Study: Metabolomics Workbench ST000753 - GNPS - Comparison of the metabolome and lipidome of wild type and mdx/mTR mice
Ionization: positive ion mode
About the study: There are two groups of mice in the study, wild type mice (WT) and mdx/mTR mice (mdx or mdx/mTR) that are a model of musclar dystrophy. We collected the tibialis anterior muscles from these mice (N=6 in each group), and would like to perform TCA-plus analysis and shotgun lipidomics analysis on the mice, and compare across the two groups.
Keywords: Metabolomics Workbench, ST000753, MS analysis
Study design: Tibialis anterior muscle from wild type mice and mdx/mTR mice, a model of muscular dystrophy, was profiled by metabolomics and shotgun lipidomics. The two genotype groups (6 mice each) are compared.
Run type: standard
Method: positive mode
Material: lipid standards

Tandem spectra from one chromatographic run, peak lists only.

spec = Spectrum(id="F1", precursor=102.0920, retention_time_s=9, mz=[60.0451,60.0816,102.0888], intensity=[100.0,16.2,95.8])

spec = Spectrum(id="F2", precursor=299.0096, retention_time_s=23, mz=[135.0023,217.0067,217.0804,217.1032,299.0077], intensity=[100.0,9.0,10.8,5.5,64.3])

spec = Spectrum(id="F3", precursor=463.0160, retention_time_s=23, mz=[135.0019,186.9937,217.0058,217.0792,268.9990,299.0081,381.0855,463.0131], intensity=[57.6,4.6,7.8,10.0,6.3,100.0,7.0,39.6])

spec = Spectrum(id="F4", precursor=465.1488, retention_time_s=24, mz=[104.9914,186.9940,301.1411,465.1456], intensity=[5.1,18.7,100.0,15.2])

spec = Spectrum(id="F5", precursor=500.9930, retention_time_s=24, mz=[104.9919,172.9791,186.9949,254.9827,268.9977,336.9862,351.0032,418.9888,433.0062,500.9901], intensity=[20.7,10.3,70.4,41.1,100.0,6.9,13.9,51.1,27.9,93.3])

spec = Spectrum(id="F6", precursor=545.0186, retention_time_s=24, mz=[135.0024,186.9961,217.0021,217.0796,268.9975,299.0072,381.0095,381.0856,463.0185,545.0177], intensity=[29.2,7.0,5.0,6.4,10.4,85.4,6.8,8.2,33.6,100.0])

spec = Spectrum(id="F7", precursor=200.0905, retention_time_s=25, mz=[98.9766,140.0018,158.9979,159.0325,200.0919], intensity=[100.0,17.7,6.1,11.4,32.0])

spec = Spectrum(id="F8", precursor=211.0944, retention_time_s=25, mz=[59.0491,98.9878,104.9937,105.0350,129.0526,146.9976,149.0604,193.1217,194.1421,211.0925], intensity=[1.8,1.7,1.8,2.9,26.6,2.1,9.6,3.2,2.4,100.0])

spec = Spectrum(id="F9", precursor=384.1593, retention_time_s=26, mz=[301.1411,302.1423], intensity=[11.9,100.0])

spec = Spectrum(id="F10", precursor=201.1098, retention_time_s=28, mz=[88.1132,98.9741,99.9778,118.9488,140.0022,141.0018,141.0529,155.0715,159.9694,201.1102], intensity=[81.9,36.5,21.9,6.8,7.3,10.3,15.4,6.9,13.3,100.0])

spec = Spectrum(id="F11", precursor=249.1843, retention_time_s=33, mz=[133.1015,147.1192,161.0967,163.1133,187.1480,189.1653,207.1653,231.1765,232.1732,249.1821], intensity=[12.3,12.9,12.8,6.8,7.3,27.2,10.2,54.8,7.2,100.0])

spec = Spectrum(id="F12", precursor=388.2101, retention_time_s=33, mz=[105.0706,106.0738,121.0646,122.0674,129.0546,268.1277,370.1711,371.2289], intensity=[100.0,56.3,15.5,9.6,4.9,6.2,6.0,5.5])

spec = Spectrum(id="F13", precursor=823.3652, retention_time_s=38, mz=[409.1609,437.1929,823.3641], intensity=[30.2,100.0,38.7])

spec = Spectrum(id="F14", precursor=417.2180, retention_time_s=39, mz=[69.0354,117.0733,119.0861,120.0895,121.0925,133.0674,135.0811,335.1313,417.2172], intensity=[2.4,2.1,47.4,32.7,10.9,2.0,9.0,2.6,100.0])

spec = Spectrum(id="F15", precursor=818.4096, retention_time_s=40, mz=[119.0868,387.1821,404.2055,415.2091,432.2397], intensity=[9.7,23.0,22.1,100.0,45.5])

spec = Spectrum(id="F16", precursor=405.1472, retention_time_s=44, mz=[105.0708,106.0740,121.0648,122.0677,268.1262,282.1081,388.1839,405.1466], intensity=[22.0,6.7,12.8,7.1,6.6,4.2,100.0,19.9])

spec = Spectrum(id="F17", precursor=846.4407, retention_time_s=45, mz=[119.0862,281.1434,415.2108,432.2358,846.4377], intensity=[10.3,6.4,100.0,32.4,39.0])

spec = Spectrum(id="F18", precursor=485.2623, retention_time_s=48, mz=[71.0631,320.9209,362.8599,362.9211,406.8759,416.0459,422.8867,424.9496,424.9700,485.2658], intensity=[32.9,3.2,2.5,3.0,3.6,2.7,2.3,2.7,2.7,100.0])

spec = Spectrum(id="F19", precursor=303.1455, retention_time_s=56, mz=[59.0633,180.9793,220.9654,242.9519,268.1977,268.2360,285.1543,285.1696,286.2027,303.1482], intensity=[7.3,3.9,7.6,4.5,5.9,3.6,3.7,15.3,6.1,100.0])

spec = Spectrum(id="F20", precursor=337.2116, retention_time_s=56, mz=[59.0626,279.0912,337.2153], intensity=[100.0,5.8,69.1])

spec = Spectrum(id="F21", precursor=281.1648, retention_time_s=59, mz=[149.0224,150.0265,151.0278,205.0859,206.0890,207.0901,281.1653], intensity=[56.8,79.2,100.0,4.7,7.9,20.7,30.3])

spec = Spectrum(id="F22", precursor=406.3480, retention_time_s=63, mz=[149.0177,172.9731,207.0426,223.0706,283.8961,300.2906,344.3161,389.1764,389.2056,406.3518], intensity=[1.6,1.0,1.5,1.6,1.5,21.9,10.9,1.5,2.1,100.0])

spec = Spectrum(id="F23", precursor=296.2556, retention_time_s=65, mz=[149.0227,205.0845,279.1584,296.2556], intensity=[100.0,17.6,21.6,20.1])

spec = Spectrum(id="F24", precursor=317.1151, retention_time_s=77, mz=[59.0628,98.9770,214.9544,256.2633,256.8873,256.9648,282.1889,300.1474,317.1135], intensity=[4.3,3.3,3.3,4.3,2.6,60.5,3.4,3.0,100.0])

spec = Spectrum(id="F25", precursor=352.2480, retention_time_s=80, mz=[59.0618,74.0978,149.0219,279.0892,335.2998,352.2460], intensity=[4.2,100.0,5.9,6.0,6.6,76.1])

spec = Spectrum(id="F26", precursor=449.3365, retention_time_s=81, mz=[59.0630,88.1144,386.9644], intensity=[100.0,6.0,25.1])

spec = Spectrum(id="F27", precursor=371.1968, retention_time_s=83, mz=[59.0623,88.1151,129.0537,147.0589,259.1922,267.0009,268.9745,310.8943,355.0733,371.1967], intensity=[63.1,2.6,15.2,7.7,7.6,19.7,15.7,6.7,33.1,100.0])

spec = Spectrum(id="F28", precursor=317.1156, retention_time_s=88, mz=[59.0630,98.9760,154.9322,214.9619,246.2283,256.9636,257.9633,282.2511,299.2372,317.1151], intensity=[2.9,3.9,2.6,2.8,2.1,49.1,3.0,2.9,2.3,100.0])

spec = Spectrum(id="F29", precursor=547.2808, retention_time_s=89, mz=[59.0627,119.0861,133.0863,269.1352,292.2377,404.2332,484.9152,502.9535,530.3749,547.2795], intensity=[12.0,0.5,1.0,0.9,0.8,1.4,1.0,0.6,6.5,100.0])

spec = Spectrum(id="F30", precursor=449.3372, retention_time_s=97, mz=[59.0622,88.1142,171.0647,326.8724,367.2104,367.2375,386.9841,432.2795,432.3603,449.3418], intensity=[89.3,7.7,6.5,6.0,11.1,7.9,8.1,13.7,6.9,100.0])
